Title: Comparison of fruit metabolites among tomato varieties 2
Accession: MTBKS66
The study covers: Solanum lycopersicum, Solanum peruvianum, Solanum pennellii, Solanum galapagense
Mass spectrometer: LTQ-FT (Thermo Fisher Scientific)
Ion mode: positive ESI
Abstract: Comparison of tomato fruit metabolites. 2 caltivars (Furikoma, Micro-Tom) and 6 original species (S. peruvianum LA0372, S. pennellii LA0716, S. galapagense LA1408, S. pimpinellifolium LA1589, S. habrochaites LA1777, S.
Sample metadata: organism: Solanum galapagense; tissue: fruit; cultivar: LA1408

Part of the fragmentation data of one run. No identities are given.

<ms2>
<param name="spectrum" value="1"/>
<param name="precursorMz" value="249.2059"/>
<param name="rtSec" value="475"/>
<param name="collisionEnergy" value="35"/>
<mz>101.0877 114.9908 117.0997 173.0435 175.1261 231.1625</mz>
<intensity>5 32 13 100 8 7</intensity>
</ms2>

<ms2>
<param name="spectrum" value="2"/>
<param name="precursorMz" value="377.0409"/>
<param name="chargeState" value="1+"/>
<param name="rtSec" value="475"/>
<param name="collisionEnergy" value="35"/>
<mz>307.9894 308.9838</mz>
<intensity>32 100</intensity>
</ms2>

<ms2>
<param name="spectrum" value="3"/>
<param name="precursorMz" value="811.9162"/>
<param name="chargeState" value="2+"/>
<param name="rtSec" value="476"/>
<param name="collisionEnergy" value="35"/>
<mz>666.6345 679.9781 680.6930 681.4512 723.2909 728.5564 736.6198 737.3138 737.9691 788.8877 793.8784 794.5895 802.5942 995.5037 1066.5206 1067.4503 1164.4760 1165.5131 1166.5479 1167.5393 1222.6864 1223.5378</mz>
<intensity>17 11 56 13 17 7 31 100 26 25 8 10 6 5 7 7 6 13 17 4 5 6</intensity>
</ms2>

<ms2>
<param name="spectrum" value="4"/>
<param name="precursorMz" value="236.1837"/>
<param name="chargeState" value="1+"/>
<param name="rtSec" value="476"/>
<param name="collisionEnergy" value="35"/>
<mz>86.0934 87.1171 166.2028</mz>
<intensity>100 57 8</intensity>
</ms2>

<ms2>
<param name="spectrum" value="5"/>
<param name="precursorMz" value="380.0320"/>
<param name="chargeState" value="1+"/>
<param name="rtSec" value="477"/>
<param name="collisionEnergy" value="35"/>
<mz>311.9641</mz>
<intensity>100</intensity>
</ms2>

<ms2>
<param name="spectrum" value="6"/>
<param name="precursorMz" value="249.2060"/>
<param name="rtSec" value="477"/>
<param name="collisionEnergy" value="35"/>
<mz>101.0544 117.1153 173.0004 175.0539 231.1561</mz>
<intensity>5 12 100 8 8</intensity>
</ms2>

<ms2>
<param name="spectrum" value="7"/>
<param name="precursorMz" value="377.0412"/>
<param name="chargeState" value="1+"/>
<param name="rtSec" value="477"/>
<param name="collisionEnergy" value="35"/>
<mz>307.9709 308.9664</mz>
<intensity>31 100</intensity>
</ms2>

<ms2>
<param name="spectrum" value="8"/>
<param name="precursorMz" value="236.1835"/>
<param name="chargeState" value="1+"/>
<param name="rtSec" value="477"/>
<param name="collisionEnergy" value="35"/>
<mz>110.1076 166.1405 172.1178 178.1192 180.1709 190.1323 190.9940 208.1424 218.0569 221.0179</mz>
<intensity>5 100 3 5 17 9 13 11 16 3</intensity>
</ms2>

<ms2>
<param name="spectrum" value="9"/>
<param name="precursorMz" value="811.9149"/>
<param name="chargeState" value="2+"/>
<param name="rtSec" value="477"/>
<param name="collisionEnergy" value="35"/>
<mz>665.8694 666.7648 680.2092 680.9411 723.2177 728.6353 736.7187 737.5034 788.8642 789.5875 793.8587 794.5995 802.6450 995.5562 1066.4711 1067.4985 1164.5267 1165.5475 1166.4944 1167.4700 1222.5648 1223.5396</mz>
<intensity>3 13 21 49 12 5 36 100 20 7 7 8 4 3 5 7 3 11 13 3 4 7</intensity>
</ms2>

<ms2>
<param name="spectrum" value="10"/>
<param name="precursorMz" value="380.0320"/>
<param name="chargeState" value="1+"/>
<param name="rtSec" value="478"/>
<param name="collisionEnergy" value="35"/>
<mz>311.9656</mz>
<intensity>100</intensity>
</ms2>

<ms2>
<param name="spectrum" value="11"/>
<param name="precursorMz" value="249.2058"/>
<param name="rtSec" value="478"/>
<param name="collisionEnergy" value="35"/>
<mz>101.1047 114.9556 117.0736 173.0508 174.9652 230.9754</mz>
<intensity>6 36 13 100 9 9</intensity>
</ms2>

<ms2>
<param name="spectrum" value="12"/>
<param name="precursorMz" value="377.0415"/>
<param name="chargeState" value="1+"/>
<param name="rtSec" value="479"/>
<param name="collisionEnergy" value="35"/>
<mz>308.0084 308.9485</mz>
<intensity>29 100</intensity>
</ms2>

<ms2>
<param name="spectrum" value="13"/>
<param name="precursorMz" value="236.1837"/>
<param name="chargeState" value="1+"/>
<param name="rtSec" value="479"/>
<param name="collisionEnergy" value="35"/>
<mz>86.1045 166.0883</mz>
<intensity>100 8</intensity>
</ms2>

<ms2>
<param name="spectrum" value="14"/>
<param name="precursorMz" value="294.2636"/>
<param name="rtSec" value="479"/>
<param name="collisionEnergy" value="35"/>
<mz>249.0459</mz>
<intensity>100</intensity>
</ms2>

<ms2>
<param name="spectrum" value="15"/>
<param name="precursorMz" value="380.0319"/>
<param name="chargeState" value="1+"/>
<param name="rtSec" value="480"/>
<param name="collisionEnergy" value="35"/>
<mz>311.9572</mz>
<intensity>100</intensity>
</ms2>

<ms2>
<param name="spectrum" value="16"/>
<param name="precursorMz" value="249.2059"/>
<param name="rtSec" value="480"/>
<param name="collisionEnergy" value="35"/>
<mz>101.0135 115.0855 116.9992 173.0239 175.1819 231.0166</mz>
<intensity>7 32 12 100 7 11</intensity>
</ms2>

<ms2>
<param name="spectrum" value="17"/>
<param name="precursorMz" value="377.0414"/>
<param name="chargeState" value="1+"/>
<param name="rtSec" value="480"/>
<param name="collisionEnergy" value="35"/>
<mz>307.9573 308.9563</mz>
<intensity>29 100</intensity>
</ms2>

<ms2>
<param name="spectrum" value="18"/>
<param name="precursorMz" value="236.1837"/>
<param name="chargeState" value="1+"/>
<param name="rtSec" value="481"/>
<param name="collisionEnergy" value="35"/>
<mz>130.0107 151.1505 162.1418 166.1794 178.1777 179.1543 180.1640 190.1877 208.2132 218.2182 220.9998</mz>
<intensity>3 7 3 100 7 7 16 11 15 23 7</intensity>
</ms2>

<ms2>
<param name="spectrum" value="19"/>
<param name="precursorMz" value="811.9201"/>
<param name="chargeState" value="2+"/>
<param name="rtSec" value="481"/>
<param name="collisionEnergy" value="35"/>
<mz>665.9665 666.7385 680.1985 680.8248 681.4565 723.1558 724.0518 728.6041 736.6687 737.4546 788.9573 793.7958 794.5720 802.5230 995.5556 1066.4985 1067.5576 1164.4922 1165.4731 1166.4924 1222.8600 1223.5830</mz>
<intensity>5 15 33 31 12 18 5 4 33 100 26 6 6 5 3 5 6 6 11 15 4 6</intensity>
</ms2>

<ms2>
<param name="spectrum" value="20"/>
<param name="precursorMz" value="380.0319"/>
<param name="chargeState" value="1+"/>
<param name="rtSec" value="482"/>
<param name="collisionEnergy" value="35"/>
<mz>311.9718</mz>
<intensity>100</intensity>
</ms2>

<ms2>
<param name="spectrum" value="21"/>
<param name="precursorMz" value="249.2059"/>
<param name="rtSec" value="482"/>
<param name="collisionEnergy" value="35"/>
<mz>101.1193 115.0347 117.1583 173.0423 175.1267 231.1411</mz>
<intensity>8 33 12 100 6 5</intensity>
</ms2>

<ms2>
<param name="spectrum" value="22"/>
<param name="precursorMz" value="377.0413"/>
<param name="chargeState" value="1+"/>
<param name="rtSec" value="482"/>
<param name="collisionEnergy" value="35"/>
<mz>307.9942 308.9464</mz>
<intensity>30 100</intensity>
</ms2>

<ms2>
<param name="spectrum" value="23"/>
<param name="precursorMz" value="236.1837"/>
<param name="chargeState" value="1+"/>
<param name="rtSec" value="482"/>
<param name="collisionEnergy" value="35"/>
<mz>86.1215 166.1998</mz>
<intensity>100 7</intensity>
</ms2>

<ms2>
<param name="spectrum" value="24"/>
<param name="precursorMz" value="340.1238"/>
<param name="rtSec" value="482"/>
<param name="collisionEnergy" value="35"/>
<mz>157.0837 171.0974 175.0644 189.0167 286.8942 304.0432 304.8673 322.0299</mz>
<intensity>8 9 55 32 17 8 14 100</intensity>
</ms2>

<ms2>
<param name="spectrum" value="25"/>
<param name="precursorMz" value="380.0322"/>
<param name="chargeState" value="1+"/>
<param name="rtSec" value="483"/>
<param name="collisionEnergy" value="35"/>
<mz>311.9648</mz>
<intensity>100</intensity>
</ms2>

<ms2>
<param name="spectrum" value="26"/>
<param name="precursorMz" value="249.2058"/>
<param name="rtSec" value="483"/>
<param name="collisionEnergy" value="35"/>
<mz>115.0574 117.0925 173.1520 174.9895 231.0269</mz>
<intensity>32 16 100 6 8</intensity>
</ms2>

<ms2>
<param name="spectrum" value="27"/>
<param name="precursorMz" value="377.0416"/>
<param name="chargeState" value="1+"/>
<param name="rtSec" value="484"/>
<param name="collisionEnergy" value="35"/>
<mz>307.9771 308.9313</mz>
<intensity>30 100</intensity>
</ms2>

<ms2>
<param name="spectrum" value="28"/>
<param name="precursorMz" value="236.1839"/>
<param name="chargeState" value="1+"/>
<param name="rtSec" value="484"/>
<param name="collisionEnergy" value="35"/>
<mz>86.0949 87.1050 166.1289</mz>
<intensity>100 63 7</intensity>
</ms2>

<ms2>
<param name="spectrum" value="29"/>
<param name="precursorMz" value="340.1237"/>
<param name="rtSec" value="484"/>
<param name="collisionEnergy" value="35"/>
<mz>157.0583 171.1014 174.9520 188.9660 287.0282 303.8564 304.8171 322.0168</mz>
<intensity>10 9 59 37 18 4 18 100</intensity>
</ms2>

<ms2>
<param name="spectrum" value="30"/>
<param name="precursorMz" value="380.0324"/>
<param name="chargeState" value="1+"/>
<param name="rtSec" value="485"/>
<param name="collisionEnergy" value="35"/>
<mz>311.9721</mz>
<intensity>100</intensity>
</ms2>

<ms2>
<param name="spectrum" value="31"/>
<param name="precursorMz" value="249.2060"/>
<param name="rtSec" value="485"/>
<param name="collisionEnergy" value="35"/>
<mz>101.0754 114.9540 117.0286 173.1024 175.0697 231.1167</mz>
<intensity>6 30 13 100 8 9</intensity>
</ms2>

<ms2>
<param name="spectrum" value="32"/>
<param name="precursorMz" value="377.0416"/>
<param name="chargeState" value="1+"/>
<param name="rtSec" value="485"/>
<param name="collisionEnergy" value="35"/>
<mz>308.0060 308.9802</mz>
<intensity>31 100</intensity>
</ms2>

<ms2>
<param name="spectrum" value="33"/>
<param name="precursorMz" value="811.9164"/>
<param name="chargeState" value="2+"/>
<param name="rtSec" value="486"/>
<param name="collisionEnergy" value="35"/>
<mz>666.6804 680.5991 681.4093 723.2203 723.8685 728.5147 737.1179 738.0287 788.9147 793.8459 794.4860 802.5927 1067.5262 1164.5026 1165.5710 1166.4951 1167.4309 1222.5386 1223.4601</mz>
<intensity>12 48 8 10 5 7 100 22 20 5 5 6 4 6 11 13 3 3 7</intensity>
</ms2>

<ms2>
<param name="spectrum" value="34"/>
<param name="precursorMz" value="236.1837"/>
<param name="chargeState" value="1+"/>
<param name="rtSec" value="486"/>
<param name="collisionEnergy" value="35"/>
<mz>166.1874 172.0986 175.7959 178.1546 190.0963 191.1100 208.1702 218.0915</mz>
<intensity>100 11 10 3 10 4 26 39</intensity>
</ms2>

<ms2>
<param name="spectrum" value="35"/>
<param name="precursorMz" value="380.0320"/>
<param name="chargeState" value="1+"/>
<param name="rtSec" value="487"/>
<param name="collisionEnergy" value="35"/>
<mz>311.9550</mz>
<intensity>100</intensity>
</ms2>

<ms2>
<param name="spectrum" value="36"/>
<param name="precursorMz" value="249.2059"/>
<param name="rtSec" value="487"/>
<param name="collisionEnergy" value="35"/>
<mz>101.0358 115.0792 117.1027 173.0573 175.0816 231.0015</mz>
<intensity>6 32 12 100 8 8</intensity>
</ms2>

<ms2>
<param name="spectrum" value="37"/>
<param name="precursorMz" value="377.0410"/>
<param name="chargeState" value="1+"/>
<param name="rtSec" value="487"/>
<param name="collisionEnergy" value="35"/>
<mz>308.0016 309.0069</mz>
<intensity>31 100</intensity>
</ms2>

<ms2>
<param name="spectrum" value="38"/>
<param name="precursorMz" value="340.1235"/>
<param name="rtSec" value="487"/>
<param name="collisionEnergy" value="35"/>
<mz>157.1244 171.0686 175.0026 189.0521 286.9730 303.8909 304.8251 322.0770</mz>
<intensity>11 8 54 35 16 4 17 100</intensity>
</ms2>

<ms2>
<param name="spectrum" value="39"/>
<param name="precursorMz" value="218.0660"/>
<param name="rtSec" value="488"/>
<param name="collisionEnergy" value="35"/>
<mz>122.0767 129.0160 134.1786 136.0652 147.0530 154.1504 155.1176 156.1420 160.1079 172.0748 174.0525 177.0971 179.8649 190.0998 200.1792 201.2260 201.9779 209.0564</mz>
<intensity>7 4 4 6 4 44 5 7 4 22 6 5 4 17 100 14 8 6</intensity>
</ms2>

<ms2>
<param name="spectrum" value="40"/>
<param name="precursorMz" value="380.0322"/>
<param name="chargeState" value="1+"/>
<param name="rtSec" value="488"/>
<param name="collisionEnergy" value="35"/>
<mz>311.9598</mz>
<intensity>100</intensity>
</ms2>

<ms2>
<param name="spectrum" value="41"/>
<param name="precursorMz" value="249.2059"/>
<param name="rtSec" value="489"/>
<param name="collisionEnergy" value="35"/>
<mz>115.0460 117.0916 173.0654 175.0570 231.0992</mz>
<intensity>34 16 100 8 7</intensity>
</ms2>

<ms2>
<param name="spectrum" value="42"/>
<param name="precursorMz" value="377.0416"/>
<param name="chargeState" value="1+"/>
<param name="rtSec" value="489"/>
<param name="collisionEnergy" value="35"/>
<mz>307.9841 308.9408</mz>
<intensity>30 100</intensity>
</ms2>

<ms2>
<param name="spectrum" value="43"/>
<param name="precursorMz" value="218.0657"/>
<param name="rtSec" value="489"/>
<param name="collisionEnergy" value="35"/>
<mz>122.0441 139.0593 143.9786 152.1522 155.9311 172.1353 174.1880 177.0546 181.9338 190.1471 195.0068 200.1824 203.1857</mz>
<intensity>4 7 3 4 11 38 16 4 6 17 5 100 4</intensity>
</ms2>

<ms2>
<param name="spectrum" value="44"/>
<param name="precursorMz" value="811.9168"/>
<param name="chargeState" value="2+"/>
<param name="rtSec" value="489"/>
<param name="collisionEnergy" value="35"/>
<mz>666.1364 666.9294 671.9586 680.1694 680.9553 722.7381 723.5644 728.5942 736.7501 737.4739 788.8041 789.4747 794.1108 802.5345 1065.3713 1066.4493 1067.4299 1164.4233 1165.5789 1166.5615 1222.5386 1223.5295</mz>
<intensity>7 10 3 30 54 4 15 6 52 100 20 8 11 7 4 7 6 6 17 17 5 8</intensity>
</ms2>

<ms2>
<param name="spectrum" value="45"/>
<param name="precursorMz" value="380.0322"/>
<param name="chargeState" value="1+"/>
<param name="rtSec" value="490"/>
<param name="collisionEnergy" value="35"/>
<mz>311.9231</mz>
<intensity>100</intensity>
</ms2>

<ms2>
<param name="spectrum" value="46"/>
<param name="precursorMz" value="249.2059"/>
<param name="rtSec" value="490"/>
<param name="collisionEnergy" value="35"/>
<mz>115.0544 117.1280 173.1062 175.1065 231.0882</mz>
<intensity>32 11 100 8 8</intensity>
</ms2>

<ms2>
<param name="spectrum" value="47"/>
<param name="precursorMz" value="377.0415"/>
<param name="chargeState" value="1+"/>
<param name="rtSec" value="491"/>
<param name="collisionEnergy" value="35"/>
<mz>308.0015 308.9864</mz>
<intensity>32 100</intensity>
</ms2>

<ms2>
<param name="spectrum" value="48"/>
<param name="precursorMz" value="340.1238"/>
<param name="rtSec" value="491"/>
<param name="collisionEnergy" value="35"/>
<mz>157.1275 171.0079 174.9453 188.9410 287.1729 304.0217 304.8546 322.0349</mz>
<intensity>8 10 56 34 12 3 18 100</intensity>
</ms2>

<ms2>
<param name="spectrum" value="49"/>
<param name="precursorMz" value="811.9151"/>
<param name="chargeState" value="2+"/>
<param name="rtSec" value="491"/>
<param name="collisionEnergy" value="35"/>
<mz>666.5751 680.2179 680.9418 722.7171 723.5552 728.1566 728.8672 736.7346 737.3533 737.9882 788.9974 794.2122 802.6594 995.4901 1066.4923 1067.4395 1164.5042 1165.4564 1166.5294 1167.5898 1222.4951 1223.5588</mz>
<intensity>19 26 60 5 17 6 4 52 100 32 32 16 7 4 6 6 10 13 22 4 5 10</intensity>
</ms2>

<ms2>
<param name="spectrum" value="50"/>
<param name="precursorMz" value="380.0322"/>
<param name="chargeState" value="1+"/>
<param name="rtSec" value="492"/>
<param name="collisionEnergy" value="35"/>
<mz>311.9143</mz>
<intensity>100</intensity>
</ms2>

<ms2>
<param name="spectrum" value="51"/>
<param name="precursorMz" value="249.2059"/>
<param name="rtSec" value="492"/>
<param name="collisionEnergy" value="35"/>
<mz>101.0345 115.0657 117.0406 173.1937 175.0094 231.0440</mz>
<intensity>7 36 14 100 10 8</intensity>
</ms2>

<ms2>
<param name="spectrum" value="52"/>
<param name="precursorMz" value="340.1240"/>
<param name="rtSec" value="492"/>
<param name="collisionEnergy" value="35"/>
<mz>157.1450 171.0977 174.9507 188.9891 286.9804 304.7176 322.0575</mz>
<intensity>7 10 55 33 15 24 100</intensity>
</ms2>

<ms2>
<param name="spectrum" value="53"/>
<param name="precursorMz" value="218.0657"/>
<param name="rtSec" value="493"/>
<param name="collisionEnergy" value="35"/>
<mz>122.1373 127.9722 130.1078 148.0839 152.0440 154.1295 156.1806 160.0438 162.0799 172.1826 173.8981 176.0241 177.1555 182.1154 190.0970 200.1599 201.1275</mz>
<intensity>4 6 8 4 5 31 11 3 4 32 6 15 12 14 27 100 5</intensity>
</ms2>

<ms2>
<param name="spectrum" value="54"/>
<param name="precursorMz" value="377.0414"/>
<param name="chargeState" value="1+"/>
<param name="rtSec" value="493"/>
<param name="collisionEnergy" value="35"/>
<mz>308.0262 309.0087</mz>
<intensity>31 100</intensity>
</ms2>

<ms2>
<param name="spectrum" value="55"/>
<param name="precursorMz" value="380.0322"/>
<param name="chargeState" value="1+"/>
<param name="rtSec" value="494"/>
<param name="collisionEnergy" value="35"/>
<mz>311.9321</mz>
<intensity>100</intensity>
</ms2>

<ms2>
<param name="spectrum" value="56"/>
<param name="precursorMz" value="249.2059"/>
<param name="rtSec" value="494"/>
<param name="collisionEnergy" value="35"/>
<mz>101.0872 114.9767 117.0883 173.0531 175.0348 231.0662</mz>
<intensity>7 35 15 100 9 8</intensity>
</ms2>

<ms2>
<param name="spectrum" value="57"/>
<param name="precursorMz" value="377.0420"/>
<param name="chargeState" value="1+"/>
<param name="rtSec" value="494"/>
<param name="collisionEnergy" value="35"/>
<mz>307.9566 308.9532</mz>
<intensity>32 100</intensity>
</ms2>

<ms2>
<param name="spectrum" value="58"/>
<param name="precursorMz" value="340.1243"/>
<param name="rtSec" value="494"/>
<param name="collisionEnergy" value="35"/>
<mz>156.9904 171.0766 174.9584 189.0401 287.1050 304.2453 304.9054 322.0017</mz>
<intensity>8 10 55 35 14 8 13 100</intensity>
</ms2>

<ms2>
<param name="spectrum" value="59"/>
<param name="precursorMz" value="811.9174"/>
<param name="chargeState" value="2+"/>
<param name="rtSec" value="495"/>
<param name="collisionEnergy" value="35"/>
<mz>666.1623 667.0263 680.2352 680.9790 722.9735 723.6153 728.0551 736.7593 737.5023 738.4859 788.9609 794.1242 995.4996 996.3791 1066.5483 1067.4695 1164.5210 1165.6781 1166.5319 1167.5145 1222.5502 1223.5073</mz>
<intensity>5 14 31 48 7 9 5 52 100 3 28 15 3 3 8 10 5 15 15 4 4 10</intensity>
</ms2>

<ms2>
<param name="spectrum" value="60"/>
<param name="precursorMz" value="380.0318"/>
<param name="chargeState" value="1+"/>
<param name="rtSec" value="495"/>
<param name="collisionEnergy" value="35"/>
<mz>311.9210</mz>
<intensity>100</intensity>
</ms2>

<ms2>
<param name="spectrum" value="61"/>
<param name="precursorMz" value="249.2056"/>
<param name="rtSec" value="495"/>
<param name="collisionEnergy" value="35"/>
<mz>101.0756 115.0039 117.1371 173.0367 174.9698 231.1184</mz>
<intensity>4 35 12 100 9 7</intensity>
</ms2>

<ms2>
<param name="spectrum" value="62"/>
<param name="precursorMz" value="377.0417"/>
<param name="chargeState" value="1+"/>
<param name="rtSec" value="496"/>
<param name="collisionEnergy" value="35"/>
<mz>307.9868 308.9776</mz>
<intensity>31 100</intensity>
</ms2>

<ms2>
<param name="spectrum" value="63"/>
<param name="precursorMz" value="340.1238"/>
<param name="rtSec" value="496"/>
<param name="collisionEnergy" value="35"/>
<mz>157.1309 171.0004 174.9304 189.0746 286.8581 303.9177 304.9017 322.0397</mz>
<intensity>9 9 55 35 16 7 15 100</intensity>
</ms2>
